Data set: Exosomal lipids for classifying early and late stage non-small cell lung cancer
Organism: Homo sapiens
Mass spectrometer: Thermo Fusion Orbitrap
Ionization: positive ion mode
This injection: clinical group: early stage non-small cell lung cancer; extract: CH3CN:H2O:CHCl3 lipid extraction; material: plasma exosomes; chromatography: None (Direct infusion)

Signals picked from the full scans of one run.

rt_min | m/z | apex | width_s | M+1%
4.36 | 396.384 | 9.2e4 | 38 | -
4.45 | 533.457 | 7.4e4 | 38 | -
4.54 | 474.940 | 2.4e5 | 172 | -
4.54 | 784.585 | 1.9e5 | 108 | -
4.54 | 518.966 | 1.3e5 | 102 | -
4.54 | 586.954 | 1.3e5 | 81 | -
4.54 | 430.265 | 1.1e5 | 204 | -
4.54 | 678.902 | 1.0e5 | 32 | -
4.54 | 626.303 | 7.8e4 | 27 | -
4.54 | 195.174 | 7.8e4 | 32 | -
4.63 | 270.978 | 3.4e5 | 102 | -
4.63 | 542.927 | 1.6e5 | 167 | -
4.63 | 610.915 | 1.3e5 | 145 | -
4.63 | 900.802 | 9.2e4 | 38 | -
4.72 | 736.543 | 9.7e5 | 102 | 43
4.72 | 316.321 | 8.5e5 | 264 | -
4.72 | 442.290 | 6.7e5 | 258 | -
4.72 | 778.590 | 3.3e5 | 102 | 56
4.72 | 792.606 | 2.3e5 | 59 | 59
4.72 | 161.096 | 1.9e5 | 102 | -
4.72 | 273.298 | 1.6e5 | 145 | -
4.72 | 583.470 | 1.4e5 | 108 | 60
4.72 | 271.274 | 1.4e5 | 102 | -
4.72 | 459.416 | 1.3e5 | 91 | -
4.72 | 1203.466 | 1.2e5 | 32 | -
4.72 | 538.431 | 1.2e5 | 258 | -
4.72 | 680.634 | 1.1e5 | 167 | -
4.72 | 746.472 | 1.1e5 | 91 | -
4.72 | 390.249 | 1.1e5 | 194 | -
4.72 | 330.300 | 1.1e5 | 194 | -
4.72 | 671.574 | 1.1e5 | 59 | -
4.72 | 757.448 | 1.0e5 | 70 | -
4.72 | 556.367 | 1.0e5 | 151 | -
4.72 | 329.243 | 9.9e4 | 167 | -
4.72 | 700.410 | 9.8e4 | 43 | -
4.72 | 1095.688 | 9.7e4 | 81 | -
4.72 | 767.535 | 9.6e4 | 38 | -
4.72 | 406.953 | 9.2e4 | 118 | -
4.72 | 609.325 | 8.7e4 | 27 | -
4.72 | 607.391 | 8.6e4 | 54 | -
4.72 | 518.404 | 8.4e4 | 43 | -
4.72 | 294.939 | 8.4e4 | 32 | -
4.72 | 222.143 | 8.3e4 | 27 | -
4.81 | 195.102 | 3.8e6 | 157 | 11
4.81 | 764.574 | 7.9e5 | 102 | -
4.81 | 488.301 | 5.6e5 | 102 | -
4.81 | 750.559 | 3.8e5 | 156 | -
4.81 | 569.461 | 2.2e5 | 81 | 38
4.81 | 408.308 | 1.7e5 | 102 | -
4.81 | 1343.930 | 1.4e5 | 151 | -
4.81 | 388.342 | 1.1e5 | 237 | -
4.81 | 417.369 | 1.1e5 | 43 | -
4.81 | 386.326 | 1.0e5 | 215 | -
4.81 | 615.385 | 1.0e5 | 231 | -
4.81 | 374.101 | 9.4e4 | 59 | -
4.81 | 562.343 | 9.0e4 | 113 | -
4.81 | 282.204 | 8.7e4 | 204 | -
4.81 | 761.588 | 8.3e4 | 54 | -
4.81 | 302.269 | 7.7e4 | 54 | -
4.81 | 787.506 | 7.7e4 | 48 | -
4.90 | 399.377 | 1.4e5 | 151 | -
4.90 | 564.447 | 1.2e5 | 145 | -
4.90 | 604.370 | 1.2e5 | 97 | -
4.90 | 291.136 | 1.2e5 | 65 | -
4.90 | 200.237 | 1.2e5 | 91 | -
4.90 | 333.283 | 1.2e5 | 167 | -
4.90 | 452.385 | 9.6e4 | 151 | -
4.90 | 504.389 | 9.1e4 | 81 | -
4.90 | 858.482 | 8.7e4 | 216 | -
4.90 | 690.618 | 8.4e4 | 43 | -
4.90 | 640.393 | 8.4e4 | 226 | -
4.90 | 193.159 | 8.1e4 | 54 | -
4.90 | 872.770 | 7.8e4 | 43 | -
4.99 | 272.295 | 8.8e5 | 102 | -
4.99 | 389.257 | 2.8e5 | 59 | -
4.99 | 906.710 | 2.5e5 | 59 | 53
4.99 | 280.263 | 1.6e5 | 118 | -
4.99 | 317.324 | 1.5e5 | 274 | -
4.99 | 723.601 | 1.2e5 | 210 | -
4.99 | 313.199 | 9.8e4 | 59 | -
4.99 | 474.291 | 8.8e4 | 81 | -
4.99 | 854.584 | 7.8e4 | 48 | -
4.99 | 504.296 | 7.7e4 | 27 | -
5.08 | 304.285 | 2.2e5 | 102 | -
5.08 | 489.304 | 1.8e5 | 145 | -
5.17 | 338.342 | 1.5e7 | 27 | -
5.17 | 244.263 | 2.7e6 | 118 | 15
5.17 | 694.496 | 7.0e5 | 86 | 45
5.17 | 369.384 | 6.7e5 | 48 | -
5.17 | 411.431 | 4.8e5 | 97 | 29
5.17 | 765.578 | 4.7e5 | 102 | -
5.17 | 560.328 | 3.2e5 | 151 | -
5.17 | 446.254 | 2.4e5 | 102 | -
5.17 | 173.449 | 1.9e5 | 38 | -
5.17 | 692.406 | 1.3e5 | 102 | -
5.17 | 340.285 | 1.2e5 | 70 | -
5.17 | 752.623 | 1.1e5 | 156 | -
5.17 | 732.662 | 1.1e5 | 75 | -
5.17 | 384.223 | 1.1e5 | 32 | -
5.17 | 332.316 | 1.1e5 | 151 | -
5.17 | 714.536 | 1.0e5 | 43 | -
5.17 | 267.195 | 9.9e4 | 22 | -
5.17 | 354.300 | 8.3e4 | 43 | -
5.17 | 332.292 | 8.1e4 | 22 | -
5.26 | 548.504 | 2.0e5 | 70 | 41
5.26 | 203.143 | 1.7e5 | 75 | -
5.26 | 606.546 | 1.6e5 | 113 | -
5.26 | 269.175 | 1.3e5 | 65 | -
5.26 | 252.204 | 1.2e5 | 32 | -
5.26 | 253.143 | 1.1e5 | 32 | -
5.26 | 342.264 | 1.1e5 | 33 | -
5.26 | 285.298 | 9.6e4 | 32 | -
5.54 | 202.074 | 1.7e3 | 23 | -
5.54 | 202.076 | 1.5e3 | 35 | -
5.54 | 192.093 | 1.3e3 | 59 | -
5.54 | 202.073 | 7.0e2 | 35 | -
5.54 | 1203.600 | 5.3e2 | 29 | -
5.54 | 201.642 | 3.8e2 | 53 | -
5.64 | 204.093 | 9.0e3 | 23 | -
5.64 | 201.070 | 2.2e3 | 23 | -
5.64 | 202.080 | 1.6e3 | 29 | -
5.64 | 206.109 | 7.4e2 | 59 | -
5.64 | 202.083 | 5.3e2 | 59 | -
5.73 | 202.078 | 6.7e5 | 23 | 18
5.73 | 203.085 | 5.2e4 | 23 | 19
5.73 | 200.062 | 1.8e3 | 35 | 22
5.73 | 190.065 | 1.0e3 | 59 | -
5.73 | 190.073 | 7.2e2 | 59 | -
5.73 | 1170.357 | 3.7e2 | 47 | -
5.73 | 557.633 | 2.6e2 | 47 | -
5.83 | 202.081 | 1.5e3 | 53 | -
5.83 | 1203.493 | 1.1e3 | 47 | -
5.83 | 202.075 | 1.0e3 | 41 | -
5.83 | 1203.458 | 6.8e2 | 29 | -
5.83 | 1571.884 | 5.6e2 | 29 | -
5.93 | 202.078 | 6.7e5 | 23 | 18
5.93 | 215.073 | 2.0e3 | 65 | 25
5.93 | 178.078 | 5.7e2 | 59 | -
5.93 | 190.078 | 4.9e2 | 53 | -
5.93 | 229.076 | 3.9e2 | 47 | -
5.93 | 191.086 | 2.9e2 | 29 | -
5.93 | 193.097 | 2.3e2 | 47 | -
6.03 | 173.449 | 2.8e3 | 41 | -
6.03 | 216.081 | 7.7e2 | 59 | -
6.03 | 202.082 | 6.7e2 | 59 | -
6.03 | 770.227 | 4.3e2 | 29 | -
6.03 | 202.068 | 2.6e2 | 41 | -
6.13 | 201.070 | 2.4e3 | 59 | -
6.13 | 205.101 | 1.1e3 | 59 | -
6.13 | 205.092 | 9.9e2 | 59 | -
6.13 | 200.062 | 8.4e2 | 29 | -
6.13 | 218.073 | 5.3e2 | 59 | -
6.22 | 202.078 | 6.6e5 | 23 | -
6.22 | 201.082 | 2.7e2 | 53 | -
6.32 | 219.080 | 5.3e2 | 59 | -
6.32 | 202.084 | 3.5e2 | 47 | -
6.32 | 203.088 | 2.3e2 | 35 | -
6.62 | 353.136 | 1.4e6 | 27 | 20
6.62 | 634.453 | 1.1e6 | 38 | 34
6.62 | 590.426 | 1.0e6 | 38 | 29
6.62 | 678.479 | 9.8e5 | 38 | 36
6.62 | 722.505 | 8.8e5 | 38 | 37
6.62 | 546.400 | 8.6e5 | 38 | 32
6.62 | 502.374 | 6.7e5 | 38 | 28
6.62 | 766.531 | 5.6e5 | 38 | 40
6.62 | 458.348 | 5.1e5 | 38 | 22
6.62 | 419.316 | 4.4e5 | 38 | 24
6.62 | 384.217 | 4.1e5 | 22 | -
6.62 | 402.228 | 3.3e5 | 22 | -
6.62 | 427.378 | 3.2e5 | 33 | -
6.62 | 665.272 | 3.0e5 | 27 | 35
6.62 | 444.405 | 2.8e5 | 33 | -
6.62 | 414.321 | 2.3e5 | 33 | -
6.62 | 683.283 | 2.0e5 | 33 | -
6.62 | 386.186 | 2.0e5 | 22 | -
6.62 | 550.468 | 1.6e5 | 17 | -
6.62 | 594.494 | 1.5e5 | 27 | -
6.62 | 457.219 | 1.4e5 | 33 | -
6.62 | 638.521 | 1.3e5 | 22 | -
6.62 | 485.204 | 1.2e5 | 22 | -
6.62 | 402.181 | 1.1e5 | 22 | -
6.62 | 399.251 | 1.1e5 | 33 | -
6.62 | 449.360 | 9.5e4 | 22 | -
6.62 | 418.222 | 6.8e4 | 22 | -
6.71 | 810.558 | 3.4e5 | 44 | 39
6.71 | 371.146 | 2.4e5 | 27 | -
6.71 | 369.110 | 1.4e5 | 38 | -
6.71 | 441.298 | 1.2e5 | 27 | -
6.71 | 348.181 | 1.1e5 | 22 | -
6.71 | 667.620 | 9.8e4 | 27 | -
6.71 | 413.266 | 7.3e4 | 22 | -
6.71 | 652.415 | 6.8e4 | 54 | -
6.71 | 604.442 | 6.1e4 | 22 | -
6.71 | 648.468 | 5.9e4 | 22 | -
6.89 | 854.584 | 1.6e5 | 44 | 44
6.98 | 647.459 | 1.3e6 | 102 | 48
6.98 | 368.425 | 7.5e5 | 32 | 24
6.98 | 195.123 | 5.4e5 | 54 | -
6.98 | 685.415 | 3.0e5 | 92 | -
6.98 | 343.296 | 2.8e5 | 54 | -
